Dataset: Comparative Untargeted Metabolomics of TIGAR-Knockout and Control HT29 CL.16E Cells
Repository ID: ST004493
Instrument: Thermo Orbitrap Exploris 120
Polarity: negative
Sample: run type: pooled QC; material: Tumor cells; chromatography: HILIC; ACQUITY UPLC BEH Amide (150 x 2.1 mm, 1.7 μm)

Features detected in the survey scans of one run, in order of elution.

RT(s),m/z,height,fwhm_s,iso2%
378,337.035,9.6e4,24,-
378,240.958,8.7e4,34,-
378,291.029,8.3e4,26,-
379,276.030,9.3e4,40,-
379,373.945,1.5e5,6,-
379,312.918,1.3e5,16,-
379,231.969,6.9e4,7,-
379,294.908,1.6e5,16,-
379,160.038,1.4e5,4,-
380,194.901,1.7e5,6,-
380,290.968,1.6e5,21,-
380,316.924,7.1e4,6,-
381,296.882,4.6e5,13,-
381,187.921,1.6e5,6,-
381,358.879,1.2e5,6,-
381,338.893,1.0e5,5,-
381,341.108,9.1e4,3,-
381,320.882,5.2e5,7,16
381,216.958,2.8e5,31,-
381,226.942,1.7e5,27,-
381,278.913,1.0e5,11,-
381,250.462,9.7e4,3,-
381,192.041,7.2e4,9,-
381,240.916,7.1e4,8,-
381,334.880,2.4e5,14,-
381,222.052,1.5e5,5,-
381,255.913,9.3e4,15,-
381,376.846,9.2e4,10,-
381,179.046,8.5e4,8,-
382,174.938,3.3e5,16,-
382,158.925,2.8e5,15,-
382,177.903,1.4e5,41,-
382,273.891,1.4e5,21,-
382,363.887,1.3e5,5,-
382,356.890,1.2e5,12,-
382,272.973,2.4e5,4,-
382,237.902,1.4e5,15,-
382,353.029,1.1e5,22,-
382,276.869,1.0e5,25,-
383,178.884,6.4e5,15,-
383,300.458,2.0e5,5,-
383,319.016,2.0e5,53,-
383,252.469,1.4e5,3,-
383,324.051,8.8e4,30,-
383,252.915,1.6e5,16,-
383,394.846,1.1e5,13,-
384,372.885,1.5e5,14,-
384,392.857,8.5e4,13,-
384,153.991,1.2e5,17,-
384,305.069,7.1e4,4,-
384,338.915,2.0e5,16,-
385,336.877,3.7e5,6,-
385,278.950,1.8e5,17,-
385,256.911,1.4e5,8,-
385,161.022,6.9e4,2,-
385,197.895,1.6e5,27,-
385,375.846,1.2e5,15,-
385,298.866,9.3e4,13,-
385,316.876,8.8e4,14,-
385,336.051,8.1e4,17,-
385,229.012,7.7e4,40,-
386,315.879,1.5e5,16,-
386,160.038,1.4e5,3,-
386,256.862,2.5e5,25,-
386,275.872,1.8e5,25,-
386,325.184,3.3e5,50,-
386,352.849,2.8e5,25,15
386,328.924,2.2e5,5,-
386,334.839,1.5e5,18,-
386,311.169,1.5e5,42,-
386,388.907,1.0e5,16,-
387,350.892,2.6e5,6,15
387,346.933,1.2e5,6,-
387,257.007,1.0e5,40,-
387,259.963,9.1e4,32,-
387,150.980,1.1e5,22,-
387,191.031,8.8e4,5,-
387,265.148,7.5e4,28,-
387,166.975,3.3e5,35,-
387,181.986,8.2e4,38,-
388,156.936,2.4e5,34,-
389,372.972,7.0e4,10,-
389,292.919,8.1e4,28,-
389,341.108,8.0e4,7,-
390,338.988,4.3e5,48,-
390,160.038,1.3e5,3,-
390,294.994,8.2e4,21,-
391,310.930,4.4e5,34,-
391,255.881,1.0e5,49,-
391,194.902,1.9e5,11,-
391,198.947,1.2e5,30,-
393,294.935,3.1e5,38,-
393,302.045,1.6e5,42,-
393,174.955,9.7e4,2,-
393,165.041,8.3e4,48,-
394,253.924,1.8e5,34,-
394,295.880,3.5e5,34,-
394,160.038,1.3e5,3,-
395,198.983,3.9e5,41,-
395,175.947,3.4e5,37,-
395,266.056,1.7e5,6,-
396,313.891,5.1e5,34,-
396,199.002,8.2e4,38,-
396,286.976,9.0e4,6,-
396,161.022,7.2e4,3,-
396,348.912,8.2e4,21,-
396,332.898,6.9e4,28,-
396,282.987,6.9e4,31,-
397,390.868,1.7e5,32,-
397,254.921,1.2e5,38,-
397,354.901,7.9e4,35,-
398,330.902,5.9e5,34,-
398,372.857,4.9e5,33,-
398,339.199,4.5e5,50,-
398,176.951,1.1e5,37,-
398,306.917,9.8e4,29,-
398,176.944,2.3e5,37,-
399,196.904,4.8e5,48,-
399,192.911,4.7e5,49,-
399,318.917,1.6e5,33,-
399,216.929,1.4e5,35,-
399,259.949,1.1e5,32,-
399,182.954,1.0e5,61,-
399,165.019,2.6e5,54,-
399,324.946,1.0e5,29,-
399,228.939,6.8e4,30,-
399,336.927,3.1e5,36,-
399,252.063,1.8e5,36,-
399,373.857,1.1e5,32,-
399,191.031,7.9e4,3,-
400,246.950,1.1e5,34,-
400,356.861,7.5e4,27,-
400,236.911,6.2e5,37,-
400,293.045,8.3e4,42,-
401,160.038,1.5e5,3,-
401,191.011,8.2e4,9,-
401,260.947,6.8e4,34,-
402,191.031,7.6e4,3,-
403,177.895,8.7e4,28,-
403,338.067,7.9e4,42,-
403,226.996,7.8e4,40,-
403,236.918,1.7e5,35,-
405,272.089,1.7e5,20,-
405,276.896,1.2e5,47,-
405,160.038,1.4e5,3,-
406,176.843,9.9e4,38,-
406,196.929,8.2e4,40,-
407,314.889,2.1e5,26,-
408,195.051,1.5e5,42,-
409,176.895,4.5e5,49,-
409,236.953,2.7e5,50,-
409,326.188,7.7e4,40,-
410,182.975,1.1e5,119,-
410,160.038,1.4e5,3,-
410,226.083,6.8e4,36,-
411,270.889,8.5e4,38,-
411,184.938,8.6e4,11,-
411,194.894,7.2e4,37,-
412,196.910,1.3e5,48,-
412,225.052,8.4e4,55,-
413,343.994,1.6e5,15,-
413,306.077,4.6e5,31,-
413,305.064,1.3e5,36,-
413,299.019,7.4e4,4,-
413,296.882,1.2e5,11,-
413,267.054,1.1e5,26,-
414,321.088,1.5e5,36,-
414,286.050,1.2e5,38,-
414,256.895,1.0e5,34,-
414,178.843,8.0e4,41,-
416,160.038,1.3e5,6,-
416,161.022,7.0e4,3,-
416,224.068,1.4e5,41,-
417,166.062,7.7e4,42,-
418,335.080,9.3e4,34,-
419,352.858,7.0e4,9,-
419,157.051,1.7e5,43,-
419,252.147,1.7e5,9,-
419,321.065,1.4e5,35,-
419,188.093,9.6e4,18,-
419,288.909,9.2e4,12,-
419,316.928,9.1e4,9,-
419,255.088,8.5e4,37,-
420,208.935,3.0e5,19,-
420,182.954,1.0e5,18,-
421,293.891,1.6e5,21,-
421,185.046,1.3e5,25,-
421,160.038,1.1e5,1,-
421,173.046,9.6e4,34,-
421,350.860,2.3e5,21,-
422,286.912,1.9e5,12,-
422,187.061,1.4e5,33,-
422,194.940,8.6e4,25,-
423,310.902,2.2e5,16,-
423,309.101,1.0e5,22,-
423,252.979,7.9e4,12,-
423,370.868,2.2e5,19,-
423,334.939,2.2e5,19,-
423,210.932,1.3e5,18,-
423,160.038,1.2e5,2,-
